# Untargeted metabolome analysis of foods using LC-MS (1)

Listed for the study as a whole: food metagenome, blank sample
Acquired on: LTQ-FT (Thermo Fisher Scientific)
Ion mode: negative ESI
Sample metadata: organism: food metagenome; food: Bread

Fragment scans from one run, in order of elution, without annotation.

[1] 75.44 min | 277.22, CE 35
DOMINANT (above 60% of base peak): m/z 233.21
MAJOR (25-60%): m/z 259.26
MINOR (5-25%): m/z 257.29

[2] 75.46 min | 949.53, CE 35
DOMINANT (above 60% of base peak): m/z 914.60 709.62 689.65 474.23
MAJOR (25-60%): m/z 878.59 876.22 475.40
MINOR (5-25%): m/z 940.45

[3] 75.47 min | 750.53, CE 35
DOMINANT (above 60% of base peak): m/z 691.49
MAJOR (25-60%): m/z 690.47

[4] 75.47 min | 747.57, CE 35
DOMINANT (above 60% of base peak): m/z 688.72
MINOR (5-25%): m/z 687.87

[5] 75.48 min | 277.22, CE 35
DOMINANT (above 60% of base peak): m/z 233.21
MAJOR (25-60%): m/z 259.32
MINOR (5-25%): m/z 257.26 179.07

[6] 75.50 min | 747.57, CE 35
DOMINANT (above 60% of base peak): m/z 687.57

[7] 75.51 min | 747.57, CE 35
DOMINANT (above 60% of base peak): m/z 688.71
MAJOR (25-60%): m/z 687.79

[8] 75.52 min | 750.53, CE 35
DOMINANT (above 60% of base peak): m/z 691.48 690.48

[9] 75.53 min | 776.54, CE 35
DOMINANT (above 60% of base peak): m/z 716.40
MINOR (5-25%): m/z 452.38 255.21

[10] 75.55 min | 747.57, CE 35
DOMINANT (above 60% of base peak): m/z 687.59

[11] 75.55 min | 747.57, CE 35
DOMINANT (above 60% of base peak): m/z 688.64
MAJOR (25-60%): m/z 687.82

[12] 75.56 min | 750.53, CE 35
DOMINANT (above 60% of base peak): m/z 691.57 690.49

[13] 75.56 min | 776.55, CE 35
DOMINANT (above 60% of base peak): m/z 716.46
MINOR (5-25%): m/z 452.35

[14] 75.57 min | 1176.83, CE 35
DOMINANT (above 60% of base peak): m/z 474.35

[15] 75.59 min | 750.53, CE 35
DOMINANT (above 60% of base peak): m/z 690.53 689.81

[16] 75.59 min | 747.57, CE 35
DOMINANT (above 60% of base peak): m/z 687.59

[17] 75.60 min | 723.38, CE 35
DOMINANT (above 60% of base peak): m/z 677.19
MINOR (5-25%): m/z 662.67 397.27

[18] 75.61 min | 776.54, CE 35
DOMINANT (above 60% of base peak): m/z 716.48
MINOR (5-25%): m/z 452.38

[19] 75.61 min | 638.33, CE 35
DOMINANT (above 60% of base peak): m/z 518.33
MINOR (5-25%): m/z 620.39 476.40 279.32

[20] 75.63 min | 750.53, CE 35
DOMINANT (above 60% of base peak): m/z 690.50
MAJOR (25-60%): m/z 689.78

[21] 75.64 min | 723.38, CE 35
DOMINANT (above 60% of base peak): m/z 677.22
MINOR (5-25%): m/z 397.15
TRACE (below 5%): m/z 662.61

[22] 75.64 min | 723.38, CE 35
DOMINANT (above 60% of base peak): m/z 677.24
MINOR (5-25%): m/z 678.19

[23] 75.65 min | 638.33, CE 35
DOMINANT (above 60% of base peak): m/z 518.34
MINOR (5-25%): m/z 620.36 476.42 279.30

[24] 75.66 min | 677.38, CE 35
DOMINANT (above 60% of base peak): m/z 397.15
MAJOR (25-60%): m/z 415.18
MINOR (5-25%): m/z 305.15 235.15

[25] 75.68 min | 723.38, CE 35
DOMINANT (above 60% of base peak): m/z 677.26
MINOR (5-25%): m/z 397.26

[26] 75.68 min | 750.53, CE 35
DOMINANT (above 60% of base peak): m/z 690.58
MAJOR (25-60%): m/z 689.89
TRACE (below 5%): m/z 689.02

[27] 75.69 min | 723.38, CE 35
DOMINANT (above 60% of base peak): m/z 677.18
TRACE (below 5%): m/z 678.27

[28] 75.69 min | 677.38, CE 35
DOMINANT (above 60% of base peak): m/z 397.18
MAJOR (25-60%): m/z 415.16
MINOR (5-25%): m/z 305.12 235.10

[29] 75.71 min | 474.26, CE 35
DOMINANT (above 60% of base peak): m/z 277.26

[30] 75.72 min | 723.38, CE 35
DOMINANT (above 60% of base peak): m/z 677.22
TRACE (below 5%): m/z 397.28

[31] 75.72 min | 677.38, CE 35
DOMINANT (above 60% of base peak): m/z 397.14
MAJOR (25-60%): m/z 415.22
MINOR (5-25%): m/z 305.23 235.17

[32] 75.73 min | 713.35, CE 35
DOMINANT (above 60% of base peak): m/z 397.16
MAJOR (25-60%): m/z 677.18 415.16
TRACE (below 5%): m/z 305.14

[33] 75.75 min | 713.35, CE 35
DOMINANT (above 60% of base peak): m/z 397.17
MAJOR (25-60%): m/z 677.29 415.18
TRACE (below 5%): m/z 305.17

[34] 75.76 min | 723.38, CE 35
DOMINANT (above 60% of base peak): m/z 679.34
MINOR (5-25%): m/z 678.36

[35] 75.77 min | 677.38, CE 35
DOMINANT (above 60% of base peak): m/z 397.17
MAJOR (25-60%): m/z 415.18
MINOR (5-25%): m/z 398.21 305.16 235.14

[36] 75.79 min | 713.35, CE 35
DOMINANT (above 60% of base peak): m/z 397.13
MAJOR (25-60%): m/z 677.17 415.21
MINOR (5-25%): m/z 279.25
TRACE (below 5%): m/z 305.16 235.12

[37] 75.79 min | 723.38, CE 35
DOMINANT (above 60% of base peak): m/z 679.30
MINOR (5-25%): m/z 678.52 677.19 399.08 398.20

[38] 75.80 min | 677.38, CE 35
DOMINANT (above 60% of base peak): m/z 397.16
MAJOR (25-60%): m/z 415.22
MINOR (5-25%): m/z 305.06 235.14
TRACE (below 5%): m/z 398.25

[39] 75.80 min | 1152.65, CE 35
DOMINANT (above 60% of base peak): m/z 1061.80 638.40 475.46 474.35
MAJOR (25-60%): m/z 890.43

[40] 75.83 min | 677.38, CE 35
DOMINANT (above 60% of base peak): m/z 397.14
MAJOR (25-60%): m/z 415.22 398.16
MINOR (5-25%): m/z 416.20 305.19 287.14 235.13

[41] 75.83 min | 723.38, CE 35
DOMINANT (above 60% of base peak): m/z 679.12
MINOR (5-25%): m/z 677.35

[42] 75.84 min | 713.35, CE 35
DOMINANT (above 60% of base peak): m/z 397.22
MAJOR (25-60%): m/z 677.20 415.19
MINOR (5-25%): m/z 678.33 398.30 305.11
TRACE (below 5%): m/z 279.28

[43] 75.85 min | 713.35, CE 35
DOMINANT (above 60% of base peak): m/z 397.17
MAJOR (25-60%): m/z 677.27 415.14 398.25
MINOR (5-25%): m/z 678.16 416.22 399.15 279.39
TRACE (below 5%): m/z 679.26 417.36 305.21

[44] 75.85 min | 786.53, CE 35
DOMINANT (above 60% of base peak): m/z 699.46
MINOR (5-25%): m/z 419.33 417.35 283.37

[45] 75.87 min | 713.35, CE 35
DOMINANT (above 60% of base peak): m/z 397.15
MAJOR (25-60%): m/z 678.23 677.21 415.19 398.25
MINOR (5-25%): m/z 679.27 416.30 399.23 279.38
TRACE (below 5%): m/z 417.39 305.14 235.12

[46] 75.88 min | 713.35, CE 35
DOMINANT (above 60% of base peak): m/z 397.17
MAJOR (25-60%): m/z 677.18 415.17
MINOR (5-25%): m/z 678.26 398.17 305.05 235.06

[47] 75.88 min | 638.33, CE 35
DOMINANT (above 60% of base peak): m/z 519.36 518.30 477.40 476.34
MINOR (5-25%): m/z 621.36 620.39 549.31 548.24 280.35 279.27

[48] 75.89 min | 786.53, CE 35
DOMINANT (above 60% of base peak): m/z 699.41
MINOR (5-25%): m/z 419.31 283.27
TRACE (below 5%): m/z 437.34

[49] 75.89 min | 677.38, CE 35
DOMINANT (above 60% of base peak): m/z 399.29 398.22
MAJOR (25-60%): m/z 417.21 416.21 397.17
MINOR (5-25%): m/z 415.43 307.13 305.19 289.06 287.16 236.00 235.16

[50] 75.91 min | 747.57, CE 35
DOMINANT (above 60% of base peak): m/z 688.64
MINOR (5-25%): m/z 688.01

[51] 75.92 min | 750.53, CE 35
DOMINANT (above 60% of base peak): m/z 691.47
MINOR (5-25%): m/z 690.53

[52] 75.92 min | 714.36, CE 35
DOMINANT (above 60% of base peak): m/z 397.19
MAJOR (25-60%): m/z 677.20 415.21
MINOR (5-25%): m/z 678.26 398.18 305.13

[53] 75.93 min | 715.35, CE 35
DOMINANT (above 60% of base peak): m/z 397.17
MAJOR (25-60%): m/z 415.23 398.17
MINOR (5-25%): m/z 678.27 677.25 416.28 399.24 279.32
TRACE (below 5%): m/z 679.36

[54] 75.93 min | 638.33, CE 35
DOMINANT (above 60% of base peak): m/z 476.38
MAJOR (25-60%): m/z 518.35 477.39
MINOR (5-25%): m/z 620.39 519.36 279.31

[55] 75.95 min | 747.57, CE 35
DOMINANT (above 60% of base peak): m/z 687.64

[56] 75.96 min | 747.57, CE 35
DOMINANT (above 60% of base peak): m/z 688.57

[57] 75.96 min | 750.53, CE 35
DOMINANT (above 60% of base peak): m/z 691.47
MINOR (5-25%): m/z 690.58

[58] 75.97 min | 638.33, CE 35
DOMINANT (above 60% of base peak): m/z 476.34
MAJOR (25-60%): m/z 477.33
MINOR (5-25%): m/z 519.36 518.33 279.29
TRACE (below 5%): m/z 548.30 280.28

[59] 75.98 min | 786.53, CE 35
DOMINANT (above 60% of base peak): m/z 699.50
MINOR (5-25%): m/z 419.34 417.34 283.32
TRACE (below 5%): m/z 437.23 281.31

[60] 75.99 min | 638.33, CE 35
DOMINANT (above 60% of base peak): m/z 476.30
MINOR (5-25%): m/z 518.40 279.25
